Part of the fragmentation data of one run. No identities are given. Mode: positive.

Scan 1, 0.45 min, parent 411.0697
411.070 (0.51), 409.185 (1.00), 133.086 (0.02)

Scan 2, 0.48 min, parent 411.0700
411.069 (0.64), 409.276 (0.02), 409.182 (1.00), 409.126 (0.04), 249.055 (0.02), 217.145 (0.03), 213.149 (0.02), 212.135 (0.03), 211.131 (0.03), 201.107 (0.02), 177.107 (0.03), 175.101 (0.02), 163.060 (0.04), 147.147 (0.02), 145.049 (0.05), 143.145 (0.03), 133.085 (0.06), 133.047 (0.05), 129.126 (0.04), 115.039 (0.02)

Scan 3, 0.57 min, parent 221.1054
221.102 (1.00), 205.080 (0.04), 204.138 (0.07), 204.015 (0.07), 203.136 (0.06), 194.128 (0.04), 187.102 (0.05), 185.154 (0.04), 176.027 (0.04), 171.033 (0.05), 163.076 (0.04), 162.098 (0.05), 161.135 (0.08), 161.093 (0.07), 148.121 (0.04), 147.075 (0.05), 145.101 (0.07), 125.066 (0.04), 111.077 (0.05), 95.084 (0.04), 91.055 (0.04), 90.062 (0.04)

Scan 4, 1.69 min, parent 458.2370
443.211 (0.06), 442.208 (0.20), 441.207 (1.00), 440.253 (0.02), 440.210 (0.19), 416.219 (0.02), 415.209 (0.13), 307.135 (0.05), 306.137 (0.02), 135.082 (0.06), 120.089 (0.10), 119.085 (0.88)

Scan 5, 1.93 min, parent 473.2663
473.266 (1.00), 471.327 (0.01), 459.222 (0.06), 458.282 (0.02), 458.226 (0.03), 451.143 (0.01), 442.220 (0.02), 441.205 (0.04), 416.216 (0.02), 415.212 (0.05), 413.258 (0.04), 344.304 (0.01), 307.164 (0.01), 294.910 (0.01), 292.206 (0.01), 290.146 (0.01), 281.138 (0.03), 261.126 (0.01), 212.108 (0.01), 155.049 (0.01), 132.988 (0.01), 119.085 (0.21)

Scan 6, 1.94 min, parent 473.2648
473.264 (1.00), 471.162 (0.02), 459.215 (0.03), 451.149 (0.01), 442.204 (0.04), 441.200 (0.07), 416.231 (0.02), 415.252 (0.01), 415.203 (0.07), 413.259 (0.03), 410.871 (0.02), 372.158 (0.02), 371.160 (0.02), 330.809 (0.01), 299.140 (0.02), 281.134 (0.04), 280.153 (0.02), 244.262 (0.02), 177.112 (0.02), 135.080 (0.04), 120.086 (0.02), 119.086 (0.15)

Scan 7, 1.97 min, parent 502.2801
502.282 (0.54), 485.123 (0.02), 464.129 (0.02), 443.813 (0.02), 441.216 (0.04), 417.214 (0.06), 416.219 (0.19), 415.211 (0.52), 295.117 (0.03), 282.142 (0.02), 281.134 (0.06), 147.064 (0.03), 136.082 (0.04), 135.080 (0.18), 129.053 (0.02), 120.090 (0.06), 119.084 (0.75), 112.977 (0.02), 111.047 (0.02), 89.077 (0.05), 88.076 (1.00), 88.041 (0.02)

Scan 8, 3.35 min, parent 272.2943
272.294 (1.00), 254.919 (0.01), 254.277 (0.01), 253.208 (0.01), 250.133 (0.01), 215.179 (0.01), 213.177 (0.01), 212.966 (0.02), 212.945 (0.01), 211.252 (0.01), 210.262 (0.01), 194.064 (0.01), 181.049 (0.01), 170.937 (0.01), 116.072 (0.01), 97.105 (0.01), 71.088 (0.02)

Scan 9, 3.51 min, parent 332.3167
332.314 (1.00), 317.205 (0.01), 314.191 (0.01), 285.307 (0.02), 284.296 (0.05), 261.068 (0.01), 253.211 (0.01), 164.996 (0.01), 150.064 (0.02), 149.061 (0.15), 122.081 (0.08), 119.090 (0.01), 118.084 (0.02), 96.104 (0.01), 74.059 (0.01)

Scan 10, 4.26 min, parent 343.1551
327.196 (0.02), 326.020 (0.05), 251.063 (0.03), 240.232 (0.06), 234.939 (0.03), 228.160 (0.02), 173.118 (0.02), 164.082 (0.14), 163.105 (0.06), 163.074 (1.00), 105.034 (0.16)

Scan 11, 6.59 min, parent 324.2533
252.167 (0.06), 251.162 (0.31), 205.124 (0.02), 196.106 (0.09), 195.101 (1.00), 150.063 (0.03), 149.059 (0.29), 107.048 (0.18)

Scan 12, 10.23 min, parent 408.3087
363.308 (0.05), 362.298 (0.07), 267.174 (0.05), 266.171 (0.22), 253.163 (0.04), 251.179 (0.15), 250.177 (1.00), 236.162 (0.47), 222.181 (0.08), 221.174 (0.51), 220.164 (0.12), 206.152 (0.11), 192.136 (0.10), 180.099 (0.05), 178.120 (0.11), 164.106 (0.07), 150.089 (0.05), 136.073 (0.07), 108.042 (0.06), 94.028 (0.08), 82.021 (0.06), 81.019 (0.28)

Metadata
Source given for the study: eudicotyledons
MS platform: Maxis II q-TOF
Preparation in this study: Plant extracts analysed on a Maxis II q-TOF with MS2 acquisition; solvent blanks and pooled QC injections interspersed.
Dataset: Various plant parts
Repository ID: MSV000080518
